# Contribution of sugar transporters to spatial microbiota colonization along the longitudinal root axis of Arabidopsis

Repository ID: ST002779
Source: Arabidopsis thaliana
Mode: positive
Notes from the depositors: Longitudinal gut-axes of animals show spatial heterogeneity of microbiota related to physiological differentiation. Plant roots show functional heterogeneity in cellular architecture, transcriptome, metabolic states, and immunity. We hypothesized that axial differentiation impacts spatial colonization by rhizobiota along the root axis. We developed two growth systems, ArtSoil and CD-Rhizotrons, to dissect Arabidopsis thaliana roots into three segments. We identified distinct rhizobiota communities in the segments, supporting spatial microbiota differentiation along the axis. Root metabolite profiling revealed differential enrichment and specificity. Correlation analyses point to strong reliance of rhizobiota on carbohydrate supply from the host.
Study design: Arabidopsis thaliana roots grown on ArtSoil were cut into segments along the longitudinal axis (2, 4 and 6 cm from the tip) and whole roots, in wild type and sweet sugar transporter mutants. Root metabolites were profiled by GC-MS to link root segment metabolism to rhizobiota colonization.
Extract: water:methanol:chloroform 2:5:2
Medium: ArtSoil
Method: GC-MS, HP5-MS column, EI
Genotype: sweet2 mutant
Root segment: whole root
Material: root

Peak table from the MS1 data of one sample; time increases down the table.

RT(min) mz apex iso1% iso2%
20.01 70.1 2.7e3 - -
20.02 201.1 8.3e3 - -
20.02 313.2 6.4e3 24 -
20.02 329.2 5.3e3 25 -
20.02 213.1 4.3e3 22 -
20.02 111.1 3.8e3 - -
20.02 95.0 3.4e3 - -
20.02 112.0 2.3e3 - -
20.02 84.0 2.2e3 - -
20.02 297.2 2.1e3 - -
20.02 82.1 2.0e3 - -
20.02 98.0 3.0e3 - -
20.02 469.3 2.2e3 34 14
20.10 159.0 4.4e3 - -
20.10 70.0 3.2e3 - -
20.10 172.0 2.9e3 - -
20.10 99.0 2.7e3 - -
20.10 82.0 2.5e3 - -
20.10 215.1 2.4e3 - -
20.10 171.0 2.2e3 - -
20.10 201.1 1.1e4 20 -
20.10 117.0 8.6e3 - -
20.10 329.2 7.3e3 30 -
20.10 213.1 5.4e3 24 -
20.10 143.0 4.8e3 - -
20.10 247.1 4.8e3 22 -
20.10 145.0 4.6e3 - -
20.10 85.1 4.5e3 - -
20.10 97.0 4.5e3 - -
20.10 231.1 4.0e3 - -
20.10 229.1 3.8e3 - -
20.10 246.1 3.0e3 - -
20.10 91.0 2.9e3 - -
20.10 84.1 2.8e3 - -
20.10 109.1 2.6e3 - -
20.10 297.2 2.5e3 - -
20.10 228.1 2.2e3 - -
20.11 111.1 7.3e3 - -
20.11 71.1 6.3e3 - -
20.11 132.0 5.0e3 - -
20.11 98.1 4.2e3 - -
20.11 95.1 4.0e3 - -
20.11 156.0 3.7e3 - -
20.11 113.0 3.6e3 - -
20.11 139.1 3.4e3 - -
20.11 469.4 2.8e3 41 13
20.11 123.0 2.2e3 - -
20.11 170.1 2.2e3 - -
20.11 129.0 1.1e4 - -
20.11 313.2 8.8e3 27 -
20.11 83.1 5.8e3 - -
20.11 205.1 5.7e3 - -
20.11 112.1 3.6e3 - -
20.11 81.0 3.2e3 - -
20.11 173.0 2.8e3 - -
20.11 157.0 3.3e3 - -
20.11 206.1 2.6e3 - -
20.11 185.1 5.6e3 22 19
20.11 421.2 2.7e3 31 28
20.11 386.3 2.2e3 41 17
20.11 367.3 1.9e3 41 -
20.11 72.1 1.9e3 - -
20.11 296.2 1.8e3 - -
20.16 314.0 1.9e3 - -
20.33 221.0 3.0e3 - -
20.38 97.0 1.8e3 - -
20.44 356.1 2.1e3 - -
20.52 361.1 5.0e3 36 25
20.52 242.1 4.4e3 - -
20.52 314.1 3.6e3 - -
20.52 243.1 2.7e3 - -
20.52 271.0 1.9e3 - -
20.54 451.1 2.2e3 - -
20.54 355.1 4.2e3 26 -
20.54 348.2 3.7e3 38 22
20.54 259.1 2.4e3 - -
20.57 83.1 6.4e3 - -
20.57 98.1 4.4e3 - -
20.57 139.0 3.9e3 18 -
20.57 166.1 2.8e3 - -
20.57 202.0 2.7e3 - -
20.57 158.0 2.4e3 - -
20.57 121.0 2.1e3 - -
20.57 82.0 1.9e3 - -
20.58 112.1 1.2e4 - -
20.58 70.1 1.1e4 - -
20.58 71.1 1.1e4 - -
20.58 113.1 6.8e3 15 -
20.58 84.1 5.2e3 - -
20.58 143.1 4.0e3 - -
20.58 97.1 3.8e3 - -
20.58 203.1 3.7e3 - -
20.58 297.2 3.5e3 22 -
20.58 125.0 2.5e3 - -
20.58 315.1 2.1e3 - -
20.58 184.0 1.7e3 - -
20.58 243.1 4.0e3 - -
20.58 331.1 3.1e3 - -
20.58 67.0 1.9e3 - -
20.58 191.1 1.5e4 22 -
20.58 169.0 4.9e3 21 22
20.58 319.1 3.1e3 34 -
20.58 157.0 2.2e3 - -
20.58 117.0 7.0e3 - -
20.58 271.1 4.5e3 30 20
20.58 161.0 2.0e3 - -
20.59 116.0 2.0e3 - -
20.62 155.0 2.6e3 - -
20.62 232.0 1.7e3 - -
20.66 305.1 1.9e3 - -
20.67 169.0 4.1e3 - -
20.67 271.1 3.4e3 - -
20.67 189.0 2.8e3 - -
20.67 231.0 1.9e3 - -
20.67 243.1 3.4e3 - -
20.67 494.2 2.9e3 48 -
20.67 333.1 2.7e3 30 -
20.67 245.0 2.7e3 - -
20.67 451.2 2.2e3 38 26
20.67 160.0 1.8e3 - -
20.71 160.0 1.8e3 - -
20.72 117.0 9.1e3 16 -
20.72 361.1 8.7e3 37 20
20.72 129.0 6.3e3 - -
20.72 132.0 5.0e3 - -
20.72 145.0 4.5e3 - -
20.72 440.4 1.8e3 41 -
20.72 425.4 5.3e3 42 14
20.74 503.1 9.2e3 - -
20.74 401.0 3.0e3 - -
20.74 265.0 2.9e3 - -
20.74 343.0 2.6e3 31 -
20.74 416.0 2.1e3 44 27
20.74 279.0 1.9e3 - -
20.74 295.1 1.2e4 32 27
20.74 341.0 8.9e3 - -
20.74 431.1 8.2e3 31 17
20.74 267.0 5.2e3 30 -
20.74 504.1 5.2e3 - -
20.74 369.1 5.2e3 39 -
20.74 327.0 4.2e3 - -
20.74 505.1 3.4e3 38 15
20.74 399.0 1.7e3 35 -
20.74 342.0 3.7e3 - -
20.74 415.0 3.1e3 - -
20.74 325.0 2.2e3 - -
20.85 204.1 8.2e3 - -
20.85 361.2 6.4e3 33 18
20.93 169.0 5.9e3 19 14
20.93 243.1 3.3e3 28 -
20.93 315.1 3.1e3 - -
20.94 361.2 1.2e4 32 15
20.94 196.0 3.3e3 - -
20.94 271.1 2.8e3 30 -
21.00 361.2 6.5e3 36 19
21.00 312.1 2.7e3 - -
21.00 271.0 2.0e3 30 -
21.04 169.0 4.3e3 - -
21.04 197.0 2.4e3 - -
21.05 352.1 2.1e3 35 11
21.05 299.0 5.0e3 26 21
21.05 315.1 3.5e3 - -
21.05 243.0 2.1e3 - -
21.11 82.1 2.6e3 - -
21.11 172.1 2.5e3 - -
21.11 170.0 1.8e3 - -
21.12 201.1 1.2e4 23 -
21.12 117.0 7.8e3 - -
21.12 83.1 6.5e3 - -
21.12 97.1 6.5e3 - -
21.12 213.1 6.2e3 22 -
21.12 71.1 6.1e3 - -
21.12 145.1 5.8e3 - -
21.12 95.1 4.9e3 - -
21.12 98.1 4.3e3 - -
21.12 70.0 3.9e3 - -
21.12 143.0 3.5e3 - -
21.12 132.0 3.4e3 - -
21.12 109.1 3.1e3 - -
21.12 84.0 3.1e3 - -
21.12 113.1 3.1e3 - -
21.12 156.0 2.8e3 - -
21.12 123.1 2.6e3 - -
21.12 215.1 2.3e3 - -
21.12 173.1 2.2e3 - -
21.12 288.1 1.9e3 25 18
21.12 171.0 1.8e3 - -
21.12 137.0 1.8e3 - -
21.12 341.2 9.1e3 31 -
21.12 129.0 7.9e3 - -
21.12 357.3 7.3e3 27 -
21.12 111.1 6.8e3 - -
21.12 247.1 6.0e3 28 -
21.12 85.1 5.4e3 - -
21.12 159.0 4.2e3 17 -
21.12 139.1 3.8e3 - -
21.12 112.1 3.4e3 - -
21.12 246.1 2.9e3 - -
21.12 99.1 2.9e3 - -
21.12 157.0 2.8e3 - -
